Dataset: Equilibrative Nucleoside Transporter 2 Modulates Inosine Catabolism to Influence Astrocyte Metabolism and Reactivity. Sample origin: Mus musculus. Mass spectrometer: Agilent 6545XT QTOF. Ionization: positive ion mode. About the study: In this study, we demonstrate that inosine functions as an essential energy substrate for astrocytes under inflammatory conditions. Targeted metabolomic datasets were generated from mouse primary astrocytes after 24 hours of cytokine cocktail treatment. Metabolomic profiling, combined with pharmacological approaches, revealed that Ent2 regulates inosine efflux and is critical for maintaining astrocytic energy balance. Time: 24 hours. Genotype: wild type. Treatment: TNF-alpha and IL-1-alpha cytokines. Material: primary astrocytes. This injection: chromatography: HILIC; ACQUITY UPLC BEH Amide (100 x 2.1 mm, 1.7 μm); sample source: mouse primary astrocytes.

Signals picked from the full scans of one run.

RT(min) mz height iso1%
0.90 304.300 1.7e3 -
0.93 172.133 1.9e3 -
0.94 215.125 1.8e3 -
0.95 98.975 4.7e3 -
1.00 118.086 2.6e3 -
1.01 224.128 4.7e3 12
1.11 181.026 2.0e3 -
1.14 314.989 4.1e3 10
1.14 239.148 2.3e3 -
1.15 312.977 9.8e4 8
1.15 344.019 1.5e4 10
1.15 130.159 2.0e3 -
1.15 298.096 4.3e3 15
1.15 136.062 1.7e3 -
1.22 74.096 3.2e3 -
1.23 135.017 6.6e3 -
1.23 134.063 2.0e3 -
1.23 137.013 1.8e3 -
1.24 157.083 1.6e4 7
1.24 108.080 4.5e3 -
1.25 253.008 2.4e4 7
1.25 121.089 4.8e3 -
1.25 84.974 4.6e3 -
1.25 164.144 3.9e3 -
1.25 148.112 1.9e3 -
1.25 106.066 1.8e3 -
1.25 231.027 1.0e6 9
1.25 122.097 4.5e5 6
1.25 199.984 4.0e5 5
1.25 156.139 1.4e5 6
1.25 174.004 5.4e4 5
1.25 136.112 4.2e4 6
1.25 142.962 2.6e4 5
1.25 116.016 1.9e4 4
1.25 116.983 9.1e3 5
1.25 114.967 2.4e3 -
1.25 107.073 2.2e3 -
1.25 162.127 2.0e3 -
1.25 102.128 1.9e3 -
1.25 97.065 1.8e3 -
1.25 268.981 1.8e3 -
1.26 142.122 3.9e4 7
1.26 116.107 3.4e4 6
1.26 192.160 1.9e4 10
1.26 58.065 1.3e4 -
1.26 150.128 1.0e4 10
1.26 386.156 4.1e3 19
1.26 123.081 2.4e3 -
1.26 152.107 2.3e3 -
1.26 180.175 2.2e3 -
1.26 77.038 2.0e3 -
1.26 120.081 1.9e3 -
1.26 372.140 1.8e3 -
1.26 79.054 1.7e3 -
1.26 81.070 1.6e3 -
1.27 198.149 2.8e3 -
1.27 98.096 2.7e3 -
1.27 154.123 2.2e3 -
1.27 170.117 1.8e3 -
1.27 100.076 1.7e3 -
1.27 178.158 1.5e3 -
1.28 138.091 5.2e4 6
1.28 119.086 6.3e3 -
1.28 91.054 3.3e3 -
1.28 163.123 2.8e3 -
1.28 96.069 1.9e3 -
1.29 239.149 5.2e4 6
1.29 388.254 3.3e4 11
1.29 229.010 3.2e4 6
1.29 283.175 3.2e4 7
1.29 432.280 2.7e4 14
1.29 195.123 2.6e4 -
1.29 402.358 2.5e4 16
1.29 332.331 1.9e4 -
1.29 304.300 1.9e4 -
1.29 476.306 1.8e4 15
1.29 187.053 1.8e4 -
1.29 83.060 1.7e4 -
1.29 520.332 1.5e4 15
1.29 111.091 1.4e4 5
1.29 327.201 1.4e4 -
1.29 89.060 1.4e4 -
1.29 564.358 1.1e4 -
1.29 428.373 9.7e3 20
1.29 202.180 9.2e3 11
1.29 97.076 9.0e3 -
1.29 300.201 8.2e3 9
1.29 133.086 7.7e3 -
1.29 217.104 7.1e3 -
1.29 459.118 7.0e3 -
1.29 261.130 6.2e3 -
1.29 228.116 5.8e3 10
1.29 284.331 5.7e3 -
1.29 608.384 5.6e3 -
1.29 560.326 5.2e3 -
1.29 516.300 4.5e3 -
1.29 604.353 4.5e3 28
1.29 371.226 4.3e3 -
1.29 297.101 3.9e3 -
1.29 652.410 3.8e3 -
1.29 648.379 3.7e3 -
1.29 213.032 3.5e3 -
1.29 143.082 3.3e3 -
1.29 345.231 3.1e3 -
1.29 312.046 3.0e3 -
1.29 472.274 2.9e3 -
1.29 177.112 2.8e3 -
1.29 692.404 2.7e3 -
1.29 461.133 2.7e3 -
1.29 244.263 2.5e3 -
1.29 696.435 2.4e3 -
1.29 247.020 2.1e3 -
1.29 196.169 1.8e3 -
1.29 153.138 1.7e3 -
1.29 430.387 1.5e3 -
1.29 197.968 1.5e3 -
1.29 312.978 1.6e6 12
1.29 344.020 5.7e5 12
1.29 366.001 8.9e4 8
1.29 125.071 5.2e4 -
1.29 123.055 5.0e4 4
1.29 402.072 2.0e4 15
1.29 157.097 1.5e4 7
1.29 257.971 1.2e4 7
1.29 286.997 1.2e4 9
1.29 171.149 6.4e3 8
1.29 367.132 6.1e3 -
1.29 80.050 4.6e3 -
1.29 381.974 4.5e3 -
1.29 347.018 4.2e3 -
1.29 343.295 3.9e3 -
1.29 82.065 3.7e3 -
1.29 108.044 3.5e3 -
1.29 147.988 3.4e3 -
1.29 348.030 3.3e3 -
1.29 59.061 3.0e3 -
1.29 400.342 2.7e3 -
1.29 126.072 2.7e3 -
1.29 305.157 2.6e3 -
1.29 461.042 2.6e3 -
1.29 110.071 2.3e3 -
1.29 112.051 2.3e3 -
1.29 151.096 2.1e3 -
1.29 99.055 2.1e3 -
1.29 300.278 2.0e3 38
1.29 502.292 1.8e3 -
1.29 131.027 1.6e3 -
1.29 255.955 1.5e3 -
1.30 298.098 2.9e5 9
1.30 136.062 5.5e4 4
1.30 119.035 1.7e3 -
1.31 130.159 1.5e4 8
1.31 111.055 1.5e4 -
1.31 82.052 4.1e3 -
1.31 259.951 2.0e3 -
1.34 200.095 1.7e3 -
1.34 132.065 1.6e3 -
1.34 253.202 2.9e3 -
1.37 175.053 3.4e3 -
1.37 174.076 1.9e3 -
1.38 226.180 1.8e4 -
1.38 266.172 6.7e3 13
1.38 244.190 2.2e3 -
1.38 198.185 1.6e3 -
1.43 386.084 1.4e4 12
1.43 181.109 7.0e3 9
1.46 81.045 5.0e3 -
1.46 346.034 2.2e3 -
1.47 167.093 9.1e4 5
1.47 122.071 1.6e3 -
1.48 139.097 4.0e3 10
1.49 314.992 3.6e3 15
1.50 284.994 2.2e3 -
1.52 150.112 2.3e3 -
1.53 132.012 3.3e4 3
1.53 134.081 1.7e3 -
1.54 86.060 1.5e3 -
1.57 150.055 2.6e3 -
1.61 126.055 1.6e3 -
1.62 108.044 2.0e3 -
1.62 144.927 1.9e3 -
1.63 125.071 9.1e3 8
1.64 143.081 1.1e4 7
1.64 128.953 3.0e3 -
1.66 109.051 3.2e3 -
1.68 119.035 2.0e4 5
1.68 92.024 2.1e3 -
1.69 136.063 7.5e5 4
1.69 106.066 2.6e3 13
1.70 260.185 1.5e3 -
1.74 138.066 2.1e3 -
1.76 99.081 4.8e3 8
1.77 268.103 7.8e3 -
1.77 58.065 3.7e3 -
1.77 150.112 1.8e3 20
1.77 448.011 1.7e3 24
1.78 116.107 9.7e3 7
1.79 226.082 1.9e3 -
1.79 98.975 1.5e3 -
1.80 152.070 1.0e4 -
